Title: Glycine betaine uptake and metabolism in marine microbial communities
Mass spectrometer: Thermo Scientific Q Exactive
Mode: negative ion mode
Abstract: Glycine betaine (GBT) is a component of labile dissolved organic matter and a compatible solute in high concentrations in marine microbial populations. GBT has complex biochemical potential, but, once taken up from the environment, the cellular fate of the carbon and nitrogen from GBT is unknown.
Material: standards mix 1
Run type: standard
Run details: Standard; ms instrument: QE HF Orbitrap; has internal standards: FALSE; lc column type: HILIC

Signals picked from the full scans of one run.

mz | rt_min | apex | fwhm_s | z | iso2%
167.8508 | 6.75 | 1.7e5 | 38 | - | -
254.8821 | 6.75 | 9.9e4 | 11 | - | -
61.0359 | 6.76 | 2.5e5 | 13 | - | -
99.0188 | 6.76 | 1.3e5 | 11 | - | -
68.0130 | 6.76 | 1.2e5 | 8 | - | -
81.0446 | 6.78 | 1.3e5 | 7 | - | -
180.8263 | 6.79 | 5.5e5 | 44 | - | -
61.0021 | 6.81 | 5.3e5 | 3 | - | -
300.6848 | 6.81 | 1.8e5 | 61 | - | -
112.9845 | 6.81 | 1.3e5 | 10 | - | -
223.8935 | 6.81 | 1.0e5 | 5 | - | -
221.8955 | 6.82 | 2.3e5 | 16 | - | -
158.8442 | 6.82 | 2.0e5 | 27 | - | -
96.9587 | 6.82 | 1.2e5 | 10 | - | -
299.6853 | 6.84 | 3.8e5 | 53 | - | -
179.8436 | 6.84 | 2.6e5 | 39 | - | -
227.8813 | 6.84 | 2.2e5 | 21 | - | -
392.8196 | 6.84 | 2.2e5 | 39 | - | -
162.8402 | 6.84 | 1.9e5 | 32 | - | -
171.8469 | 6.84 | 1.0e5 | 7 | - | -
160.8422 | 6.86 | 3.7e5 | 21 | - | -
61.0270 | 6.86 | 2.9e5 | 50 | - | -
181.8416 | 6.87 | 3.5e5 | 37 | - | -
87.0076 | 6.87 | 1.2e5 | 10 | - | -
220.7666 | 6.89 | 1.6e5 | 32 | - | -
239.1061 | 6.89 | 1.4e5 | 7 | - | -
115.0390 | 6.90 | 1.0e5 | 12 | - | -
120.0557 | 6.93 | 9.3e5 | 5 | - | -
133.0510 | 6.93 | 7.1e5 | 6 | - | -
136.0507 | 6.93 | 7.0e5 | 6 | - | -
68.0130 | 6.93 | 6.7e5 | 5 | - | -
123.0554 | 6.93 | 6.6e5 | 5 | - | -
121.0509 | 6.93 | 6.6e5 | 5 | - | -
82.0286 | 6.93 | 6.5e5 | 4 | - | -
148.0508 | 6.93 | 6.3e5 | 5 | - | -
105.0447 | 6.93 | 6.3e5 | 6 | - | -
111.0552 | 6.93 | 6.2e5 | 8 | - | -
130.0400 | 6.93 | 5.8e5 | 7 | - | -
163.0617 | 6.93 | 5.8e5 | 7 | - | -
81.0446 | 6.93 | 5.6e5 | 5 | - | -
